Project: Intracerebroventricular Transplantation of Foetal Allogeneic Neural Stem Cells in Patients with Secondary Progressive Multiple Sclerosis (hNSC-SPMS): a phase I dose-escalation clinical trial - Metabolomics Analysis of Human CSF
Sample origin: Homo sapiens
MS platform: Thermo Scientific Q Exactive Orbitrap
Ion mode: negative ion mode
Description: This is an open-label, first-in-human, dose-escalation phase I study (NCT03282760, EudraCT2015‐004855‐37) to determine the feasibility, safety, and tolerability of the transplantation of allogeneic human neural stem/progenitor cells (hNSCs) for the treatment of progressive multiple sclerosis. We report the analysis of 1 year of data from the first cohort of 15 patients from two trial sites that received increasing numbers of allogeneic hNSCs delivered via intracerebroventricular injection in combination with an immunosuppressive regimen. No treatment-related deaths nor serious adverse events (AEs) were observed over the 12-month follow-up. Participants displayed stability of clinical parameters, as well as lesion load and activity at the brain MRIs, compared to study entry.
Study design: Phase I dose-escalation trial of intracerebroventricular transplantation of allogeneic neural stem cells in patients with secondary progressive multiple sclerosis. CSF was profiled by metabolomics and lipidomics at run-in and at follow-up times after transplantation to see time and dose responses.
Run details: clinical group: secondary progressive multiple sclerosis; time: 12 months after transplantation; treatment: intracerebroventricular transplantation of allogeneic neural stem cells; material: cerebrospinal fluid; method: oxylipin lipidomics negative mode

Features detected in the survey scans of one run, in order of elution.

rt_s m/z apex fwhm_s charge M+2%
220 581.2407 2.0e4 1 - -
221 309.1706 5.3e4 2 - -
221 127.0380 2.5e4 3 - -
222 269.1312 1.2e5 4 - -
222 209.1540 2.7e4 12 - -
222 118.9314 2.5e4 19 - -
222 407.2802 4.2e4 2 - -
222 451.0225 3.7e4 3 - -
222 448.3068 4.9e4 2 - -
223 501.2045 5.1e4 5 - -
223 273.1707 4.8e4 6 - -
223 270.1346 2.1e4 5 - -
223 503.2012 2.1e4 2 - -
223 346.1772 3.5e4 2 - -
223 327.2177 2.7e4 21 - -
224 115.9194 3.2e5 56 - -
224 329.2334 2.0e5 3 1 -
224 558.1191 1.2e5 3 1 -
224 301.0056 1.1e5 3 1 -
224 118.9256 5.2e4 20 - -
224 554.1251 4.6e4 2 - -
224 249.1531 4.4e4 10 - -
224 215.0923 3.7e4 27 - -
224 315.0216 3.4e4 2 - -
224 559.0876 3.1e4 2 - -
224 157.0496 2.9e4 26 - -
224 397.2206 2.6e4 2 - -
224 522.0830 2.4e4 5 - -
224 502.2084 2.3e4 5 - -
224 301.0231 3.0e5 2 - -
224 117.0544 2.0e5 46 - -
224 255.2329 1.9e5 5 1 -
224 315.1368 1.6e5 2 1 -
224 241.0023 1.6e5 2 - -
224 503.2287 1.4e5 2 1 -
224 282.9949 1.1e5 2 - -
224 421.0844 1.0e5 2 1 -
224 259.0130 1.0e5 2 - -
224 222.6787 8.1e4 2 - -
224 156.9799 6.1e4 17 - -
224 573.3647 5.2e4 3 1 -
224 517.2439 4.9e4 2 - -
224 284.9743 4.7e4 2 - -
224 345.2281 4.6e4 2 - -
224 302.0222 4.3e4 2 - -
224 335.0460 4.0e4 1 - -
224 160.9727 2.6e4 33 - -
224 269.1509 2.5e4 32 - -
224 435.0997 2.4e4 2 - -
224 280.9893 2.1e4 7 - -
224 297.1337 2.1e4 7 - -
224 267.1603 2.1e4 13 - -
224 367.0292 2.5e5 2 1 43
224 375.0245 2.4e5 3 1 -
224 357.0139 2.3e5 2 1 17
224 159.9746 1.1e5 123 - -
224 243.0178 6.0e4 2 - -
224 323.2205 5.8e4 3 - -
224 283.2644 5.5e4 5 - -
224 669.4378 4.7e4 2 1 -
224 658.1343 3.6e4 2 - -
224 316.0574 3.1e4 2 - -
224 179.0704 2.9e4 23 - -
224 155.0703 2.5e4 11 - -
225 236.1051 2.9e5 2 1 -
225 221.1543 1.9e5 2 1 -
225 283.1105 1.8e5 3 - -
225 315.0579 1.6e5 2 - -
225 361.1633 1.4e5 2 - -
225 351.0344 9.1e4 4 - -
225 223.3745 8.7e4 4 - -
225 411.1580 6.2e4 25 1 -
225 208.9754 5.2e4 2 - -
225 353.0313 4.2e4 4 - -
225 311.0630 4.1e4 3 - -
225 220.1464 4.1e4 3 - -
225 405.0892 4.0e4 3 - -
225 201.1127 3.9e4 29 - -
225 361.0632 3.4e4 2 - -
225 626.1073 3.0e4 3 - -
225 204.9399 2.7e4 21 - -
225 241.2168 2.4e4 35 - -
225 223.3782 5.9e4 3 - -
225 309.0835 5.3e4 4 - -
225 431.2648 3.0e4 2 - -
225 431.2286 2.9e4 3 - -
226 705.3285 3.0e5 2 1 10
226 116.9196 4.2e4 52 - -
226 257.1757 2.2e5 3 1 -
226 467.2648 1.6e5 2 1 -
226 237.0436 7.5e4 4 - -
226 583.2564 2.9e4 2 - -
227 279.1579 4.4e4 2 - -
227 445.2960 8.8e4 2 1 -
227 393.2282 6.4e4 2 - -
227 253.0750 4.5e4 3 - -
227 315.1810 3.9e4 7 - -
227 178.9773 2.1e4 5 - -
228 431.2192 1.0e5 2 - -
228 343.2124 8.2e4 3 1 -
228 495.2602 5.9e4 2 - -
228 433.2170 2.9e4 2 - -
228 341.2332 3.9e4 4 - -
228 391.2857 2.3e4 2 - -
229 285.1342 1.4e5 2 1 -
229 211.0606 3.8e4 2 - -
229 431.2647 3.2e4 2 - -
229 353.1218 2.1e4 2 - -
230 327.1636 2.2e4 2 - -
230 375.0244 2.6e5 3 1 16
230 223.3750 9.1e4 4 1 -
230 222.6792 6.5e4 5 - -
230 358.0132 4.7e4 3 - -
230 411.0011 2.8e4 2 - -
230 761.3550 2.2e4 7 1 -
230 425.0534 8.6e4 2 1 53
230 365.0343 5.7e4 2 - -
230 291.0159 2.2e4 3 - -
231 243.1964 9.1e4 3 1 -
231 439.1526 3.7e4 21 - -
231 168.0187 3.0e5 2 1 -
231 209.0665 2.5e5 3 - -
231 195.0143 2.5e5 2 - -
231 431.0326 2.0e5 2 1 22
231 150.9877 2.0e5 2 - -
231 483.9981 1.5e5 3 1 10
231 137.0264 1.1e5 3 - -
231 224.0321 1.0e5 2 - -
231 211.0458 7.0e4 3 - -
231 435.0820 6.9e4 2 1 -
231 387.9882 6.7e4 2 1 -
231 391.0726 5.6e4 2 - -
231 475.1973 5.0e4 2 - -
231 381.9501 4.8e4 3 - -
231 323.1841 4.7e4 3 - -
231 449.0433 4.6e4 3 1 -
231 353.0407 4.4e4 2 - -
231 495.2997 4.0e4 2 - -
231 383.9497 3.9e4 2 - -
231 277.0334 3.8e4 3 - -
231 378.9511 3.7e4 3 - -
231 213.0252 3.3e4 3 - -
231 319.0331 3.0e4 1 - -
231 168.9983 2.8e4 1 - -
231 196.0140 2.3e4 2 - -
231 152.9670 2.3e4 6 - -
232 333.1380 2.9e5 2 1 9
232 250.0194 1.3e5 2 - -
232 275.0364 1.1e5 2 - -
232 252.0164 8.4e4 2 - -
232 384.9497 7.2e4 3 1 45
232 284.5607 6.1e4 2 - -
232 285.5672 6.0e4 3 - -
232 384.9900 6.0e4 3 - -
232 382.9489 5.9e4 2 - -
232 294.0095 5.7e4 2 - -
232 239.4443 5.2e4 5 - -
232 289.0588 5.0e4 2 - -
232 238.6719 4.4e4 5 - -
232 296.0063 3.9e4 1 - -
232 329.0915 3.8e4 3 - -
232 433.0117 3.3e4 5 - -
232 226.9866 3.3e4 2 - -
232 380.9489 2.9e4 2 - -
232 624.0494 2.6e4 3 1 -
232 316.0569 2.8e5 3 - -
232 243.0178 4.1e4 3 - -
232 317.0542 1.9e5 3 1 -
232 351.0345 7.8e4 3 1 35
232 267.1239 5.7e4 2 - -
232 253.1809 2.3e4 8 - -
233 501.0518 3.2e4 6 1 66
233 405.0892 2.0e4 3 - -
233 447.0643 1.7e5 6 1 23
233 573.3649 2.2e4 3 - -
233 387.2863 1.5e5 2 1 -
233 241.1443 9.1e4 4 1 -
233 197.1540 4.0e4 4 - -
234 375.0244 2.4e5 4 1 18
234 386.2913 4.0e4 2 - -
234 393.1049 2.7e4 4 - -
234 357.0139 2.5e5 3 1 17
234 431.1839 2.5e5 2 1 -
234 285.1342 8.5e4 3 1 -
234 211.0605 8.4e4 2 - -
234 311.0629 5.8e4 2 - -
234 225.1493 3.0e4 13 - -
234 421.1567 2.5e4 2 - -
234 411.0009 2.0e4 3 - -
235 311.2228 2.5e4 18 - -
235 302.0048 2.9e5 2 - -
235 303.0023 2.0e5 2 1 -
235 427.0324 2.0e5 2 1 49
235 368.9931 1.3e5 2 1 -
235 437.0613 1.2e5 2 1 87
235 228.9658 1.1e5 1 - -
235 235.0073 4.8e4 3 - -
235 481.0876 4.7e4 2 - -
235 419.0507 3.3e4 5 - -
235 343.0527 3.0e4 4 - -
